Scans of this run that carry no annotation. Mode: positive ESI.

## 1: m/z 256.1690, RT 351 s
<146.059, 55> / <159.067, 999> / <160.076, 85> / <168.081, 44> / <172.075, 399> / <173.085, 64> / <175.063, 132> / <184.075, 405> / <185.082, 372> / <186.054, 414> / <186.090, 95> / <188.069, 46> / <256.168, 706>

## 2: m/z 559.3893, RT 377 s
<270.184, 548> / <271.188, 134> / <272.200, 999> / <273.204, 174> / <288.195, 971> / <289.199, 210>

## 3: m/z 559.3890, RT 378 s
<270.184, 526> / <271.189, 139> / <272.200, 826> / <273.204, 146> / <288.195, 999> / <289.198, 219> / <292.166, 56>

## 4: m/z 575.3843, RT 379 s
<95.086, 38> / <270.187, 49> / <273.210, 31> / <288.194, 999> / <289.198, 253> / <292.165, 45> / <294.183, 42> / <301.177, 43> / <308.131, 52> / <317.142, 67> / <318.147, 35> / <335.158, 48> / <406.189, 34> / <490.368, 31>

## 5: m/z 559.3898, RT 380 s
<133.090, 35> / <270.185, 726> / <271.191, 171> / <272.201, 999> / <273.205, 254> / <274.205, 40> / <286.180, 56> / <288.197, 941> / <289.199, 187> / <292.167, 818> / <293.171, 61> / <294.183, 221> / <295.187, 39> / <310.177, 35> / <312.193, 40> / <514.170, 63> / <525.899, 45>

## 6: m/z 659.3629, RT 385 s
<169.046, 27> / <183.099, 43> / <197.114, 36> / <211.132, 34> / <232.061, 25> / <281.141, 99> / <315.106, 276> / <316.116, 47> / <333.108, 54> / <343.178, 25> / <367.247, 326> / <368.248, 108> / <489.230, 45> / <503.247, 51> / <504.252, 23> / <513.307, 155> / <514.311, 88> / <659.361, 999>

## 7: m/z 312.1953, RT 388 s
<81.072, 59> / <144.045, 118> / <158.058, 117> / <159.066, 174> / <160.076, 143> / <162.052, 74> / <172.074, 54> / <175.063, 74> / <183.071, 86> / <184.076, 999> / <185.082, 323> / <188.071, 85> / <196.075, 55> / <197.080, 90> / <198.092, 165> / <210.092, 84> / <268.101, 72> / <312.197, 306>

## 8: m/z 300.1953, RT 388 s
<145.070, 93> / <146.061, 120> / <158.061, 139> / <158.191, 154> / <159.070, 164> / <162.063, 99> / <172.075, 121> / <174.057, 77> / <175.062, 181> / <183.068, 133> / <184.074, 387> / <186.056, 190> / <188.068, 128> / <198.092, 288> / <209.085, 78> / <259.133, 75> / <298.347, 595> / <300.196, 999>

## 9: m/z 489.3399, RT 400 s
<71.049, 37> / <121.065, 31> / <144.025, 34> / <145.002, 31> / <153.127, 104> / <171.142, 50> / <183.002, 32> / <211.096, 33> / <227.183, 66> / <235.168, 33> / <253.032, 32> / <275.162, 29> / <278.975, 36> / <311.013, 54> / <347.320, 37> / <413.764, 40> / <452.334, 34> / <489.338, 999>

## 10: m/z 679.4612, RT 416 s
<164.060, 6> / <171.141, 9> / <194.167, 6> / <206.046, 5> / <216.195, 5> / <223.117, 6> / <249.170, 6> / <276.946, 7> / <286.186, 9> / <311.183, 5> / <314.213, 10> / <353.165, 6> / <367.204, 6> / <374.898, 5> / <401.172, 6> / <421.238, 12> / <679.460, 999>

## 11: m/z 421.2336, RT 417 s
<93.074, 36> / <141.088, 33> / <146.982, 348> / <164.993, 39> / <172.101, 55> / <177.166, 33> / <184.202, 28> / <203.044, 67> / <216.096, 34> / <218.035, 41> / <221.055, 185> / <249.150, 34> / <290.005, 31> / <291.009, 46> / <321.145, 568> / <322.146, 73> / <343.131, 30> / <421.234, 999>

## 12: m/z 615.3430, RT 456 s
<151.074, 21> / <154.013, 24> / <174.019, 18> / <188.104, 20> / <188.120, 18> / <191.058, 18> / <215.067, 17> / <235.132, 18> / <317.132, 42> / <332.170, 23> / <345.161, 333> / <346.165, 184> / <347.164, 20> / <354.210, 17> / <365.222, 16> / <426.228, 26> / <557.296, 18> / <615.345, 999>

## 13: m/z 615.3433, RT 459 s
<73.031, 35> / <130.089, 28> / <149.133, 24> / <161.085, 43> / <161.135, 40> / <171.136, 32> / <177.113, 30> / <194.090, 28> / <269.827, 23> / <273.142, 30> / <345.160, 520> / <346.169, 136> / <376.139, 25> / <426.226, 47> / <437.339, 24> / <531.895, 38> / <597.403, 26> / <615.345, 999>

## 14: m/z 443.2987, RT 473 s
<111.042, 20> / <121.098, 18> / <133.085, 17> / <135.066, 26> / <144.931, 17> / <146.002, 25> / <157.086, 17> / <177.093, 17> / <195.072, 16> / <233.112, 17> / <286.139, 20> / <289.083, 21> / <310.017, 19> / <311.288, 17> / <359.139, 17> / <384.199, 20> / <402.186, 16> / <443.296, 999>

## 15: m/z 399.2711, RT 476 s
<91.053, 33> / <95.088, 29> / <120.065, 31> / <127.129, 28> / <128.917, 31> / <135.117, 29> / <169.054, 28> / <175.110, 33> / <189.089, 40> / <251.090, 37> / <251.998, 36> / <296.293, 36> / <311.293, 36> / <324.157, 29> / <341.191, 43> / <370.147, 66> / <397.226, 33> / <399.272, 999>

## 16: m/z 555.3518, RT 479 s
<169.048, 33> / <187.057, 31> / <211.130, 128> / <239.162, 38> / <313.098, 40> / <357.190, 56> / <358.193, 75> / <385.220, 70> / <409.292, 312> / <410.296, 91> / <411.207, 41> / <437.227, 38> / <451.237, 35> / <535.336, 59> / <537.348, 70> / <538.350, 44> / <553.344, 85> / <555.351, 999>

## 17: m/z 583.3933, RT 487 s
<113.060, 30> / <129.101, 23> / <132.046, 23> / <137.082, 21> / <161.095, 25> / <175.131, 46> / <199.131, 34> / <210.116, 22> / <260.162, 22> / <282.184, 22> / <293.174, 22> / <328.260, 47> / <379.219, 24> / <394.188, 21> / <525.899, 45> / <543.901, 27> / <581.370, 23> / <583.393, 999>

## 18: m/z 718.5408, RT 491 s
<83.086, 34> / <95.087, 81> / <239.237, 86> / <265.250, 40> / <282.280, 36> / <339.288, 32> / <575.508, 37> / <577.519, 999> / <578.522, 470> / <579.529, 105>

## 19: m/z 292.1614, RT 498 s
<159.068, 999> / <160.077, 63> / <163.100, 105> / <165.067, 56> / <172.077, 41> / <173.084, 210> / <178.075, 45> / <179.083, 50> / <189.115, 40> / <193.122, 38> / <221.131, 122> / <238.088, 43> / <241.128, 106> / <242.155, 45> / <255.123, 84> / <256.153, 90> / <278.143, 81> / <292.162, 132>

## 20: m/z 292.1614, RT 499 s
<159.068, 999> / <160.073, 42> / <163.100, 103> / <165.070, 73> / <173.083, 191> / <186.092, 31> / <188.107, 31> / <189.115, 46> / <221.127, 61> / <228.137, 72> / <255.126, 38> / <256.151, 90> / <268.169, 39> / <270.183, 42> / <278.145, 54> / <292.162, 118>

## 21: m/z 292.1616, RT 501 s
<116.070, 40> / <159.068, 999> / <160.076, 64> / <163.099, 106> / <172.077, 89> / <173.085, 100> / <178.076, 65> / <184.074, 47> / <186.092, 69> / <190.086, 47> / <196.077, 58> / <221.131, 63> / <242.155, 68> / <255.125, 42> / <256.152, 151> / <270.180, 60> / <273.175, 46> / <292.162, 121>

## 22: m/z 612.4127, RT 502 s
<89.061, 21> / <97.066, 18> / <175.035, 15> / <188.081, 15> / <194.019, 15> / <207.110, 17> / <282.146, 26> / <285.130, 16> / <286.997, 15> / <308.154, 16> / <313.197, 19> / <337.141, 17> / <354.290, 23> / <365.231, 16> / <449.338, 23> / <504.860, 17> / <552.370, 21> / <612.414, 999>

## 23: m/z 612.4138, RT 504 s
<84.043, 23> / <181.081, 22> / <182.089, 33> / <215.148, 25> / <222.117, 22> / <228.980, 21> / <251.102, 22> / <254.041, 25> / <260.171, 23> / <335.193, 25> / <354.278, 24> / <420.215, 22> / <429.275, 33> / <505.344, 26> / <527.899, 21> / <580.359, 32> / <583.891, 26> / <612.414, 999>

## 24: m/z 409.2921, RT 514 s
<91.056, 94> / <109.067, 48> / <181.164, 57> / <184.068, 86> / <210.084, 70> / <211.131, 189> / <239.160, 136> / <244.094, 50> / <300.199, 81> / <320.259, 247> / <325.212, 80> / <334.156, 48> / <338.246, 58> / <407.198, 52> / <407.280, 51> / <409.294, 999>

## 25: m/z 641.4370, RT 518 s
<99.080, 32> / <135.040, 26> / <149.135, 20> / <174.056, 18> / <175.131, 36> / <210.078, 32> / <260.163, 27> / <286.177, 24> / <288.190, 23> / <325.067, 19> / <330.065, 21> / <367.105, 22> / <447.297, 44> / <540.407, 20> / <545.367, 20> / <562.409, 22> / <621.410, 24> / <641.437, 999>

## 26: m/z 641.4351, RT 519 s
<117.092, 42> / <139.075, 18> / <149.128, 18> / <163.035, 16> / <167.093, 19> / <177.085, 16> / <207.144, 16> / <232.061, 40> / <243.124, 17> / <260.169, 17> / <299.075, 17> / <304.194, 16> / <308.191, 17> / <329.787, 22> / <333.213, 17> / <368.189, 16> / <447.297, 20> / <641.435, 999>

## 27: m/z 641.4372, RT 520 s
<89.061, 28> / <120.067, 16> / <123.117, 19> / <139.086, 19> / <157.089, 16> / <157.102, 16> / <205.044, 16> / <255.232, 28> / <256.235, 18> / <261.104, 17> / <278.171, 17> / <283.265, 61> / <288.196, 40> / <448.297, 21> / <475.306, 18> / <506.336, 50> / <630.663, 21> / <641.433, 999>

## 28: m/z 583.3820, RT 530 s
<121.108, 82> / <169.048, 115> / <187.055, 141> / <239.161, 175> / <287.186, 93> / <288.200, 85> / <296.198, 101> / <385.222, 250> / <386.224, 84> / <421.256, 108> / <437.326, 365> / <438.320, 100> / <469.286, 89> / <521.396, 129> / <525.899, 113> / <567.353, 80> / <581.415, 83> / <583.384, 999>

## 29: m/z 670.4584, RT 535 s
<104.997, 45> / <125.004, 25> / <157.106, 28> / <177.122, 33> / <178.124, 25> / <228.136, 24> / <232.071, 36> / <271.218, 28> / <283.263, 29> / <286.179, 40> / <288.203, 25> / <289.198, 24> / <365.101, 26> / <388.240, 41> / <389.259, 33> / <507.341, 36> / <534.352, 25> / <670.457, 999>

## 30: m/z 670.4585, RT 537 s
<81.072, 33> / <105.053, 30> / <110.059, 32> / <118.092, 33> / <133.100, 45> / <170.149, 30> / <259.154, 36> / <283.264, 48> / <311.292, 30> / <325.164, 35> / <371.185, 30> / <389.246, 35> / <391.283, 46> / <395.173, 35> / <413.279, 39> / <460.122, 35> / <528.318, 30> / <670.456, 999>

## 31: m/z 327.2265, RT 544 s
<58.072, 123> / <97.066, 116> / <118.086, 126> / <123.119, 159> / <126.099, 138> / <137.101, 147> / <152.033, 141> / <175.063, 147> / <185.208, 150> / <186.222, 999> / <187.225, 169> / <191.057, 135> / <210.086, 150> / <211.089, 116> / <268.268, 205> / <282.288, 135> / <285.292, 242> / <327.229, 352>

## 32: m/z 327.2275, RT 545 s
<85.105, 234> / <95.085, 141> / <98.991, 236> / <99.985, 141> / <152.108, 117> / <153.059, 136> / <173.133, 160> / <175.060, 119> / <179.106, 117> / <183.069, 119> / <186.221, 999> / <187.223, 435> / <211.203, 122> / <216.107, 147> / <255.124, 157> / <285.298, 119> / <286.264, 136> / <327.230, 616>

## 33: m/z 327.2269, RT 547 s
<58.067, 149> / <79.053, 107> / <94.064, 236> / <95.089, 124> / <103.089, 102> / <123.049, 134> / <129.099, 114> / <135.114, 159> / <147.117, 129> / <159.121, 124> / <186.221, 999> / <187.225, 162> / <208.103, 174> / <223.971, 169> / <229.104, 104> / <285.305, 184> / <286.304, 152> / <327.231, 142>

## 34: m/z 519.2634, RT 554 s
<167.102, 39> / <203.092, 34> / <213.123, 39> / <214.078, 34> / <232.066, 44> / <233.984, 40> / <260.163, 96> / <261.140, 36> / <261.170, 36> / <312.150, 37> / <355.099, 34> / <365.183, 42> / <381.296, 44> / <425.252, 47> / <462.376, 39> / <466.254, 40> / <500.367, 36> / <519.262, 999>

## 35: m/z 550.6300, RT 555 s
<107.088, 20> / <141.093, 19> / <186.087, 18> / <210.081, 34> / <211.095, 28> / <260.165, 31> / <296.206, 22> / <296.335, 27> / <313.185, 18> / <363.175, 37> / <419.225, 33> / <467.204, 24> / <473.149, 18> / <509.287, 19> / <511.293, 62> / <512.308, 22> / <533.213, 20> / <550.628, 999>

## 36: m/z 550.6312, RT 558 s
<71.088, 23> / <81.033, 19> / <135.117, 19> / <160.119, 16> / <164.924, 18> / <175.040, 17> / <197.067, 19> / <209.072, 16> / <283.174, 18> / <286.184, 18> / <290.137, 17> / <298.347, 24> / <363.178, 39> / <377.189, 65> / <433.255, 20> / <511.293, 75> / <512.302, 22> / <550.628, 999>

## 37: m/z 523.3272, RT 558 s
<57.070, 145> / <86.097, 113> / <159.079, 133> / <184.104, 168> / <207.135, 122> / <260.163, 320> / <268.265, 122> / <282.277, 175> / <305.114, 115> / <353.228, 605> / <355.236, 124> / <365.264, 239> / <381.260, 325> / <403.287, 136> / <432.752, 129> / <464.312, 191> / <521.271, 244> / <523.330, 999>

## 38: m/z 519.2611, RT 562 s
<109.059, 34> / <121.063, 38> / <137.057, 30> / <163.145, 30> / <212.092, 37> / <238.115, 32> / <251.120, 46> / <260.165, 36> / <261.163, 53> / <269.230, 33> / <271.117, 46> / <308.113, 43> / <351.154, 61> / <363.174, 54> / <447.290, 34> / <460.377, 32> / <464.176, 34> / <519.260, 999>

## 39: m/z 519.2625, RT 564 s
<86.096, 28> / <123.042, 48> / <184.888, 53> / <184.957, 30> / <202.126, 28> / <210.080, 47> / <249.142, 31> / <258.138, 26> / <260.169, 85> / <261.171, 33> / <313.274, 37> / <314.960, 41> / <404.193, 28> / <431.384, 27> / <463.304, 42> / <517.357, 55> / <517.703, 29> / <519.263, 999>

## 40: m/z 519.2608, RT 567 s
<111.044, 18> / <142.943, 20> / <153.124, 25> / <176.068, 21> / <247.087, 20> / <258.151, 24> / <259.151, 20> / <260.165, 56> / <289.225, 19> / <308.113, 21> / <309.286, 21> / <310.228, 23> / <330.857, 23> / <361.210, 18> / <363.174, 28> / <364.175, 43> / <432.215, 23> / <519.261, 999>

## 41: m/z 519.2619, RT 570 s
<82.947, 18> / <99.046, 21> / <168.007, 22> / <170.095, 17> / <183.116, 17> / <237.110, 17> / <251.049, 17> / <260.165, 62> / <265.139, 26> / <282.285, 17> / <314.005, 19> / <363.178, 24> / <381.307, 22> / <383.191, 18> / <499.424, 17> / <517.245, 34> / <517.368, 38> / <519.262, 999>

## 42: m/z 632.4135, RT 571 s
<211.094, 44> / <216.137, 80> / <244.135, 110> / <261.192, 63> / <262.144, 60> / <266.143, 93> / <289.120, 51> / <290.141, 60> / <293.173, 79> / <308.151, 92> / <461.276, 48> / <517.342, 70> / <518.260, 52> / <520.299, 50> / <572.398, 189> / <573.397, 71> / <630.399, 69> / <632.412, 999>

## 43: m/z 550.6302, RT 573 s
<137.060, 26> / <142.102, 14> / <165.058, 22> / <183.065, 48> / <243.084, 14> / <274.178, 16> / <288.199, 15> / <298.346, 24> / <377.198, 38> / <379.238, 24> / <407.274, 17> / <419.245, 21> / <439.230, 32> / <489.319, 17> / <491.333, 27> / <511.296, 17> / <548.394, 17> / <550.629, 999>

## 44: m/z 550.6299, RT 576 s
<165.053, 20> / <183.062, 34> / <219.137, 20> / <232.064, 21> / <298.348, 24> / <307.105, 25> / <325.091, 20> / <335.223, 26> / <361.230, 34> / <363.167, 17> / <379.242, 23> / <407.277, 75> / <408.290, 23> / <437.223, 29> / <473.337, 20> / <509.286, 34> / <548.311, 20> / <550.629, 999>

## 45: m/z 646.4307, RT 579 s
<184.887, 34> / <216.101, 40> / <223.095, 41> / <234.150, 111> / <241.106, 38> / <260.169, 36> / <262.145, 59> / <278.137, 34> / <280.156, 86> / <281.155, 43> / <474.288, 103> / <475.290, 70> / <525.898, 45> / <534.303, 80> / <586.405, 150> / <587.422, 42> / <644.409, 73> / <646.430, 999>

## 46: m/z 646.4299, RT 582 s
<95.087, 42> / <205.087, 43> / <207.134, 49> / <223.096, 115> / <232.132, 44> / <234.146, 55> / <262.143, 53> / <264.269, 43> / <265.107, 42> / <278.139, 48> / <280.154, 110> / <525.893, 77> / <534.300, 47> / <586.409, 180> / <587.418, 78> / <590.409, 47> / <644.413, 230> / <646.432, 999>

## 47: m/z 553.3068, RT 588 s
<145.102, 42> / <159.075, 37> / <208.132, 45> / <211.131, 72> / <236.128, 124> / <254.138, 57> / <260.161, 84> / <286.176, 39> / <307.111, 58> / <363.175, 104> / <363.249, 51> / <381.260, 227> / <382.269, 52> / <391.285, 289> / <550.629, 61> / <551.395, 300> / <551.632, 453> / <553.307, 999>

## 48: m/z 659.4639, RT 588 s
<260.166, 73> / <269.152, 80> / <333.141, 48> / <334.125, 57> / <353.208, 112> / <354.213, 44> / <375.191, 40> / <417.271, 43> / <465.329, 125> / <487.323, 71> / <495.267, 51> / <519.259, 65> / <547.335, 180> / <577.454, 44> / <578.460, 46> / <599.440, 257> / <600.445, 194> / <659.461, 999>

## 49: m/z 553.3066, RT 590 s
<115.075, 51> / <211.131, 138> / <236.125, 100> / <363.172, 90> / <363.250, 199> / <364.177, 62> / <364.253, 78> / <381.261, 480> / <382.263, 82> / <391.285, 350> / <392.289, 86> / <413.269, 83> / <419.237, 52> / <443.288, 56> / <511.300, 67> / <551.394, 999> / <551.636, 610> / <553.309, 569>

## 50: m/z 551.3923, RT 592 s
<121.103, 81> / <255.157, 74> / <260.167, 77> / <272.163, 77> / <292.215, 99> / <325.194, 84> / <335.214, 109> / <353.234, 68> / <363.174, 129> / <381.258, 269> / <382.269, 94> / <391.282, 109> / <409.289, 183> / <413.268, 174> / <419.242, 103> / <509.287, 128> / <549.727, 76> / <551.391, 999>

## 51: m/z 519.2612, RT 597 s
<98.981, 16> / <137.130, 17> / <155.044, 27> / <159.065, 19> / <201.116, 17> / <255.117, 16> / <260.166, 39> / <261.114, 17> / <291.115, 19> / <308.114, 20> / <309.117, 19> / <348.179, 16> / <363.174, 23> / <364.183, 23> / <479.280, 17> / <517.361, 41> / <517.413, 17> / <519.261, 999>

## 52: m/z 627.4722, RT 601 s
<102.055, 57> / <196.132, 40> / <233.190, 143> / <308.257, 999> / <309.261, 221> / <377.280, 445> / <378.284, 114> / <525.899, 61> / <526.900, 44> / <627.475, 386>

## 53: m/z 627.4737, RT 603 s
<102.056, 75> / <233.189, 123> / <260.162, 62> / <308.259, 999> / <309.262, 175> / <377.279, 566> / <378.283, 83> / <525.897, 115> / <526.898, 62> / <527.903, 52> / <544.911, 55> / <562.911, 31> / <627.474, 289>

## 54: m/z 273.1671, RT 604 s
<140.072, 112> / <146.059, 285> / <147.064, 189> / <158.024, 121> / <159.063, 165> / <171.098, 86> / <175.063, 856> / <176.067, 173> / <186.061, 182> / <187.061, 83> / <188.072, 512> / <189.080, 123> / <204.174, 92> / <232.063, 204> / <244.178, 108> / <273.167, 999>

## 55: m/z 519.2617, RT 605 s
<232.062, 32> / <241.064, 18> / <251.049, 18> / <260.168, 18> / <307.113, 22> / <308.119, 44> / <312.264, 22> / <363.176, 46> / <364.174, 60> / <420.238, 37> / <421.233, 19> / <436.312, 18> / <442.364, 18> / <458.319, 24> / <461.290, 20> / <517.361, 21> / <517.433, 19> / <519.260, 999>

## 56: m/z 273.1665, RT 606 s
<125.069, 97> / <144.992, 90> / <146.059, 95> / <148.072, 256> / <148.088, 159> / <159.068, 412> / <172.073, 154> / <175.062, 519> / <186.029, 107> / <186.056, 118> / <188.070, 523> / <189.077, 270> / <199.063, 118> / <201.076, 109> / <225.130, 95> / <232.058, 490> / <233.061, 204> / <273.167, 999>

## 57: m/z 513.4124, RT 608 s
<107.051, 12> / <123.042, 17> / <135.075, 9> / <150.070, 9> / <185.101, 10> / <225.114, 9> / <251.047, 32> / <263.163, 9> / <306.190, 11> / <307.108, 78> / <307.155, 12> / <363.172, 101> / <364.169, 11> / <419.238, 28> / <475.302, 17> / <511.272, 9> / <511.399, 23> / <513.412, 999>

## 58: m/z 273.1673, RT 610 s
<111.045, 64> / <146.058, 89> / <172.074, 101> / <175.062, 999> / <185.082, 67> / <186.053, 151> / <188.070, 354> / <189.072, 60> / <232.062, 229> / <258.179, 64> / <273.167, 765>

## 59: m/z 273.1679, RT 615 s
<147.068, 121> / <148.068, 73> / <159.070, 115> / <171.080, 89> / <172.074, 73> / <174.055, 165> / <175.061, 999> / <176.067, 75> / <184.205, 78> / <186.056, 81> / <188.069, 221> / <189.072, 65> / <196.144, 78> / <203.092, 89> / <232.062, 108> / <258.149, 116> / <271.192, 68> / <273.167, 641>

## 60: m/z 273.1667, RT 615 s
<105.071, 61> / <106.067, 64> / <112.110, 78> / <120.045, 64> / <144.044, 80> / <147.067, 163> / <158.060, 142> / <159.068, 112> / <171.063, 70> / <172.079, 64> / <175.062, 598> / <186.056, 96> / <210.081, 77> / <212.058, 72> / <214.082, 74> / <227.133, 70> / <255.173, 80> / <273.167, 999>

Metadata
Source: Pseudomonas aeruginosa
Mass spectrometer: impact
Preparation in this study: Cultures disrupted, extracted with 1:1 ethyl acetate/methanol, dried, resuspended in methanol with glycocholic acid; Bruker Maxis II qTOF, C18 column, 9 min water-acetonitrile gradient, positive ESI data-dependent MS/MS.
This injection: time: 72 h; medium: LB; strain: PAO1; setting: static 24-well plate, 37 C
Project: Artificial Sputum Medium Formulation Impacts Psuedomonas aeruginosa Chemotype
